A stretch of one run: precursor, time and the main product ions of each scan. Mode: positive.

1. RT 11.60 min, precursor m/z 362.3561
**++ [5–20 %]** 128.107	135.116	149.096	149.133	168.135	289.255
**+++ [> 20 %]** 93.067	95.086	96.044	98.058	107.084	109.099	110.059	121.100	126.089	135.080	154.125	166.122	182.154	194.155	196.169	306.278

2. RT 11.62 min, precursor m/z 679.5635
**+ [≤ 5 %]** 327.314	521.507
**++ [5–20 %]** 142.934	184.072	294.277	312.284	326.310	520.507	540.524
**+++ [> 20 %]** 538.519	539.520

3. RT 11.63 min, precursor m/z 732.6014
**+ [≤ 5 %]** 133.101	175.147	243.173	431.301
**++ [5–20 %]** 189.163	195.138	201.161	215.179	229.195	321.258	339.269	340.273	358.280	415.304
**+++ [> 20 %]** 184.073	357.279	414.302

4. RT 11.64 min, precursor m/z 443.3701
**+ [≤ 5 %]** 124.118	133.103	135.114	175.146	177.124	189.168	203.102
**++ [5–20 %]** 109.102	137.093	149.096	164.085	165.058	166.094	177.088	205.122
**+++ [> 20 %]** 165.091

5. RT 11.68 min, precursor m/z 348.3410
**+++ [> 20 %]** 86.097	112.076	137.128	138.090	152.100	166.120	167.124	236.203	286.866	292.262

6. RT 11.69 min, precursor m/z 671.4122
**+ [≤ 5 %]** 175.122	260.046	277.189	288.055	319.074	320.057	355.263	641.344
**++ [5–20 %]** 184.072	208.057	334.083	336.082	639.358	640.367	669.475
**+++ [> 20 %]** 306.279	307.282

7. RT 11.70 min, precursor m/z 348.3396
**++ [5–20 %]** 95.084	127.101	140.107	153.116	194.155	236.198	265.255
**+++ [> 20 %]** 86.095	112.075	138.093	166.121

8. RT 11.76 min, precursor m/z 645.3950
**+ [≤ 5 %]** 173.136	203.184	288.019	314.046	346.087
**++ [5–20 %]** 318.051	320.050	348.073	364.092
**+++ [> 20 %]** 282.279	283.283	286.026

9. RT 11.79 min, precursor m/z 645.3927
**+ [≤ 5 %]** 346.090
**++ [5–20 %]** 283.287	318.054	364.094	488.482
**+++ [> 20 %]** 282.278	286.023

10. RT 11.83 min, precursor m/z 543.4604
**+ [≤ 5 %]** 165.049
**++ [5–20 %]** 137.098	166.093	246.123	256.260	284.297	311.297	418.369
**+++ [> 20 %]** 165.090

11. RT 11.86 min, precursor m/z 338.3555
**++ [5–20 %]** 93.069	97.099	100.077	114.091	139.110	156.133	163.147	191.179	303.307
**+++ [> 20 %]** 107.086	109.101	111.079	111.118	121.100	123.115	125.095	135.119	149.133	177.165	282.278	283.281	321.315

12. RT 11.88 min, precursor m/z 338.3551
**+++ [> 20 %]** 93.069	95.084	97.064	97.100	100.074	107.084	109.101	111.081	111.117	114.091	121.099	125.096	128.106	135.116	139.110	142.122	149.132	163.148	177.164	296.331	303.307	321.317

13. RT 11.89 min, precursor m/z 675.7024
**+ [≤ 5 %]** 125.095	128.108	156.139	226.217	254.247
**++ [5–20 %]** 111.117	114.091	135.116	142.121	149.132	163.148	198.187	212.200	303.306	304.310	322.319
**+++ [> 20 %]** 321.314	338.341	339.345

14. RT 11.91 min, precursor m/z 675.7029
**+ [≤ 5 %]** 109.101	121.101	142.122	170.153
**++ [5–20 %]** 111.116	128.107	135.116	149.132	163.148	212.202	304.308	322.320
**+++ [> 20 %]** 303.305	321.316	338.342	339.346

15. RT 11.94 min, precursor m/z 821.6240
**+++ [> 20 %]** 125.002	184.049	184.076	185.135	269.224	283.017	329.185	561.490	819.579

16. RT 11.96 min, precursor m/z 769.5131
**++ [5–20 %]** 121.101	175.148	185.144	195.002	199.143	255.212	303.027	307.222	395.216	487.100	492.259	519.294	665.539	694.587	712.491	766.486	767.458	767.560
**+++ [> 20 %]** 184.072	491.259	712.581	713.586

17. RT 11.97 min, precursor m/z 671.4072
**+ [≤ 5 %]** 320.052
**++ [5–20 %]** 286.026	309.298	318.053	346.084	364.098
**+++ [> 20 %]** 308.294

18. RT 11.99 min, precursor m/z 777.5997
**+++ [> 20 %]** 126.022	184.067	187.158	241.190	337.265	365.315	404.288	597.486	715.573	721.477	775.578

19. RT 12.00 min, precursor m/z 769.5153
**++ [5–20 %]** 79.059	121.102	123.113	133.102	145.100	165.089	184.884	185.074	331.250	337.267	357.274	493.264	520.310	599.473	600.453	694.566
**+++ [> 20 %]** 184.073	255.214	491.259	492.271	519.287	712.589

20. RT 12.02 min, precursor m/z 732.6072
**+ [≤ 5 %]** 149.132	203.179	243.210	252.161	257.190	278.173	322.261
**++ [5–20 %]** 135.117	158.081	161.133	184.073	201.164	203.142	211.149	215.180	229.159	304.190	321.258	340.273
**+++ [> 20 %]** 339.267	414.300	415.303

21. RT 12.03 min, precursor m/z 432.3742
**+ [≤ 5 %]** 135.080	137.057
**++ [5–20 %]** 152.081	177.094	189.087	192.111	203.109	205.123
**+++ [> 20 %]** 151.075	164.082	191.108

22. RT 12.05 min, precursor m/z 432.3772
**+ [≤ 5 %]** 135.080	203.108
**++ [5–20 %]** 152.082	165.090	177.089	189.091	192.110	205.123
**+++ [> 20 %]** 151.075	164.083	191.107

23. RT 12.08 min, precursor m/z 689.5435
**++ [5–20 %]** 109.098	111.082	169.029	193.123	203.176	207.138	233.178	250.101	264.271	279.228	313.268	337.268	510.500	687.523
**+++ [> 20 %]** 575.502	576.506

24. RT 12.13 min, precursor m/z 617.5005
**++ [5–20 %]** 161.135	269.933	289.940	292.936	321.239	329.966	334.166	351.961	353.962	371.972	413.979	415.988	457.982	478.966
**+++ [> 20 %]** 331.951	335.218	339.251	393.968	475.996	477.987	540.009	558.020

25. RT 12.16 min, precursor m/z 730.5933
**++ [5–20 %]** 134.983	135.120	147.118	149.133	158.078	159.114	175.150	187.147	211.139	215.178	239.176	257.187	299.262	313.285	321.261	340.271	416.307	617.451
**+++ [> 20 %]** 184.075	339.269	414.296	415.307

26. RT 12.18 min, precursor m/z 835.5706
**+ [≤ 5 %]** 79.039	165.163	578.514	832.578	833.564
**++ [5–20 %]** 123.117	135.111	137.131	151.148	239.231	263.241	313.269	337.275
**+++ [> 20 %]** 184.073	575.502	576.510

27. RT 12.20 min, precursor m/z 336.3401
**+++ [> 20 %]** 97.045	97.063	97.102	100.074	107.086	109.098	111.117	114.090	121.101	125.096	128.137	135.122	139.111	149.124	163.152	184.203	198.189	207.208	226.220	293.840	296.334	303.308

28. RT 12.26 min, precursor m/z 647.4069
**+ [≤ 5 %]** 83.085	157.122	340.277	616.355
**++ [5–20 %]** 187.149	283.279	334.087	357.274	358.279	508.511	509.519	615.355	645.462
**+++ [> 20 %]** 282.277

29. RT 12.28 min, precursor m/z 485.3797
**++ [5–20 %]** 121.064	121.101	257.268
**+++ [> 20 %]** 86.031	111.120	151.079	228.233	255.232	256.265	283.265	284.274	483.390

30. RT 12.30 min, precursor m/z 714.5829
**+ [≤ 5 %]** 184.075	504.473	518.496	535.491	696.534
**++ [5–20 %]** 233.228	245.224	250.251	264.272	272.257	280.263	516.479	517.474	519.499	534.476
**+++ [> 20 %]** 262.253	263.257

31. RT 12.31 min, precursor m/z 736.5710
**++ [5–20 %]** 147.104	264.263	272.262	281.867	282.279	554.518	555.515	572.527	621.497	622.490
**+++ [> 20 %]** 184.072

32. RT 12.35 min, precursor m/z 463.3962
**++ [5–20 %]** 95.083	109.063	123.076	125.059	125.098	127.076	135.119	140.078	151.072	161.129	165.094	167.070	177.091	181.120	189.166	221.151	347.327	373.304	417.370	418.379	445.359
**+++ [> 20 %]** 139.074

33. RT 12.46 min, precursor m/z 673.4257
**++ [5–20 %]** 288.039	334.086	336.080	641.373
**+++ [> 20 %]** 308.295	309.298

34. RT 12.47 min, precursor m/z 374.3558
**+++ [> 20 %]** 91.053	107.043	107.076	110.100	122.095	123.080	165.041	179.134	261.261

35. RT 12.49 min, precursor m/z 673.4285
**+ [≤ 5 %]** 163.149	262.258
**++ [5–20 %]** 156.137	195.006	200.161	208.060	275.110	288.040	309.255	316.074	334.086	337.253	355.262	357.275	373.283	499.293	641.372	642.383	643.368	671.502
**+++ [> 20 %]** 308.295	309.297

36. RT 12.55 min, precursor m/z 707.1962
**++ [5–20 %]** 95.083	109.101	119.088	142.939	285.009	301.066	356.072	359.027	361.020	573.488	576.509	598.500
**+++ [> 20 %]** 121.100	134.980	184.073	225.043	355.075	357.067	575.508	595.472	596.475	597.477

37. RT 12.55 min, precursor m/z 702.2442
**++ [5–20 %]** 167.056	281.054	297.088	300.071	303.019	341.019	357.072	360.028	372.105	373.085	429.087	430.084	575.508
**+++ [> 20 %]** 184.075	223.063	225.041	285.008	299.063	355.069	356.070	359.028	371.105

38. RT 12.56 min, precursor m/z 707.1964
**+++ [> 20 %]** 134.982	223.063	224.066	225.053	227.040	285.011	286.012	299.062	300.064	301.058	355.067	356.070	357.070	358.066	359.031	360.029	361.028	373.088	573.488	575.516	595.469	597.482

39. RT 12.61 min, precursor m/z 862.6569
**+ [≤ 5 %]** 266.277	283.284	284.292	844.614
**++ [5–20 %]** 252.267	283.016	502.495	521.513	522.522	845.616
**+++ [> 20 %]** 264.269	265.272	282.279	520.508

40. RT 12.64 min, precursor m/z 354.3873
**++ [5–20 %]** 90.974	109.101	158.148	191.065	219.868	258.861	284.254	285.304
**+++ [> 20 %]** 284.294

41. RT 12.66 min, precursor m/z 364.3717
**+++ [> 20 %]** 95.051	95.077	98.055	109.101	112.078	120.090	123.119	141.111	154.123	165.089	168.138	169.041	240.268	273.258	276.865	290.274	308.296	322.305

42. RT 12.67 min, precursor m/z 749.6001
**++ [5–20 %]** 135.117	159.111	175.135	209.158	215.178	235.164	245.154	255.171	259.176	310.264	319.238	337.254	338.255	339.261	359.278	575.498	747.550
**+++ [> 20 %]** 184.073	309.261	355.262	356.270	373.271

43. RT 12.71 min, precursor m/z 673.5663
**+ [≤ 5 %]** 125.095	163.151	199.145	247.167	259.170	373.276
**++ [5–20 %]** 145.100	149.132	161.131	201.164	215.180	227.142	245.155	310.261	319.246	338.254	357.275
**+++ [> 20 %]** 309.258	337.252	355.263	356.266

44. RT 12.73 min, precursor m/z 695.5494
**+++ [> 20 %]** 109.060	147.116	151.107	161.134	323.256	337.238	356.266	395.220	395.259	396.252	439.226	524.504	552.532	554.526	680.451

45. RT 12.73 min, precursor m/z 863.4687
**+ [≤ 5 %]** 437.197	540.541
**++ [5–20 %]** 283.025	697.529
**+++ [> 20 %]** 695.525	696.529

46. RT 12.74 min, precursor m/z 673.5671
**+ [≤ 5 %]** 147.115	161.133	201.163	259.170
**++ [5–20 %]** 145.100	149.132	215.180	227.143	310.261	319.241	338.257	357.274	373.276
**+++ [> 20 %]** 245.153	309.258	337.253	355.263	356.267

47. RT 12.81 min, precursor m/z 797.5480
**+ [≤ 5 %]** 89.061	519.229	539.495	795.555
**++ [5–20 %]** 121.099	138.052	335.262	497.338	538.530	627.401	631.495	794.594
**+++ [> 20 %]** 184.073	519.289	520.294

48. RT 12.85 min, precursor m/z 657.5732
**+ [≤ 5 %]** 109.100	161.133	213.185	229.194
**++ [5–20 %]** 135.119	147.115	149.131	163.146	175.145	177.161	189.165	195.138	207.138	215.181	243.214	247.168	261.186	263.202	265.252	357.233
**+++ [> 20 %]** 357.280	358.281

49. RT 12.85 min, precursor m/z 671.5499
**++ [5–20 %]** 109.100	141.127	203.183	207.138	245.151	245.224	253.253	259.174	263.236	280.260	308.262	310.262	310.314	311.312	338.251	357.276	654.549
**+++ [> 20 %]** 299.257	309.256	337.255	355.263	356.265

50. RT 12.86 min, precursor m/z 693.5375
**+++ [> 20 %]** 159.116	321.239	322.239	323.263	326.176	395.262	553.520	606.474	690.444	690.522	691.460

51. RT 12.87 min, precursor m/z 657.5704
**+ [≤ 5 %]** 109.102	163.149	175.149	209.157	229.193	235.173	249.186	339.272
**++ [5–20 %]** 135.115	149.132	201.163	215.180	243.211	247.170	247.240	261.185	265.253	283.261
**+++ [> 20 %]** 357.280	358.283

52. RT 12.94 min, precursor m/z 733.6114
**++ [5–20 %]** 93.072	134.981	147.118	163.147	175.149	181.129	185.080	191.178	201.169	215.181	221.151	229.196	243.212	261.189	263.198	339.272	359.279	360.299	731.452
**+++ [> 20 %]** 184.074	357.279	358.277

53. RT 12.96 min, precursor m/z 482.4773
**+ [≤ 5 %]** 196.205	237.234	283.267
**++ [5–20 %]** 208.204	236.236	252.269	265.274	282.281
**+++ [> 20 %]** 264.267

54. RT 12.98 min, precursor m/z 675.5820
**+ [≤ 5 %]** 135.115	147.114	161.138	163.146	175.158	222.161	229.193	321.252
**++ [5–20 %]** 149.133	187.145	195.137	201.168	215.179	221.149	235.174	247.167	248.173	265.253	339.266	673.510
**+++ [> 20 %]** 357.280	358.282

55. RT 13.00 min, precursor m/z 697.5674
**++ [5–20 %]** 155.011	157.129	215.176	264.240	286.029	305.252	306.204	322.247	324.258	325.252	398.274
**+++ [> 20 %]** 321.241	323.255	397.272	695.523

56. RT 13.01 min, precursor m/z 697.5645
**++ [5–20 %]** 109.104	117.092	121.106	173.135	215.163	252.267	322.235	323.213	324.262	573.485	678.521	694.497
**+++ [> 20 %]** 321.240	323.257	397.270	398.275	695.520

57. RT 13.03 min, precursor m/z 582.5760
**+ [≤ 5 %]** 253.267	565.533
**++ [5–20 %]** 252.267	264.226	265.267	282.278	558.008
**+++ [> 20 %]** 264.270

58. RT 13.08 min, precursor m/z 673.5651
**++ [5–20 %]** 107.087	125.133	135.116	149.129	161.135	163.152	175.147	177.169	215.174	217.194	221.152	247.170	253.250	261.182	262.249	281.247	301.219	671.535
**+++ [> 20 %]** 141.126	299.260	357.279	358.285

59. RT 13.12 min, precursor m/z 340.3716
**++ [5–20 %]** 86.062	95.082	107.083	109.099	111.076	116.109	125.094	128.106	130.118	135.113	137.133	158.149	242.244	303.296	323.118	338.342
**+++ [> 20 %]** 97.099	102.091	121.098	186.185	191.178	256.266

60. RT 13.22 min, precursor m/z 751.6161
**+ [≤ 5 %]** 175.147	181.122	195.135	243.215	247.168	321.257
**++ [5–20 %]** 135.114	184.074	193.123	215.177	263.200	339.269	359.293
**+++ [> 20 %]** 357.280	358.283

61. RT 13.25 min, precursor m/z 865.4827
**++ [5–20 %]** 323.256	397.277
**+++ [> 20 %]** 697.537	698.541	699.546

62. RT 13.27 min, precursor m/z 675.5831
**+ [≤ 5 %]** 175.148	193.122	201.164	221.153
**++ [5–20 %]** 135.115	147.116	149.132	161.132	163.147	195.137	215.180	247.170	247.242	261.185	265.254	275.201	283.264	311.272	321.258	339.268
**+++ [> 20 %]** 357.279	358.283

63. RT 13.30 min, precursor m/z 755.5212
**++ [5–20 %]** 107.083	133.086	161.134	195.138	222.159	249.187	262.185	275.200	276.202	339.266	340.278	359.288	360.304	399.175	697.539	753.424	753.559
**+++ [> 20 %]** 184.073	357.278	358.281	719.519	720.528

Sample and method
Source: Homo sapiens and Solanum lycopersicum mixture
Mass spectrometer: maXis
Serum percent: 0
Material: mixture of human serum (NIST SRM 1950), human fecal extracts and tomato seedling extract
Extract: 70/30 methanol/water, SPE Oasis HLB
Data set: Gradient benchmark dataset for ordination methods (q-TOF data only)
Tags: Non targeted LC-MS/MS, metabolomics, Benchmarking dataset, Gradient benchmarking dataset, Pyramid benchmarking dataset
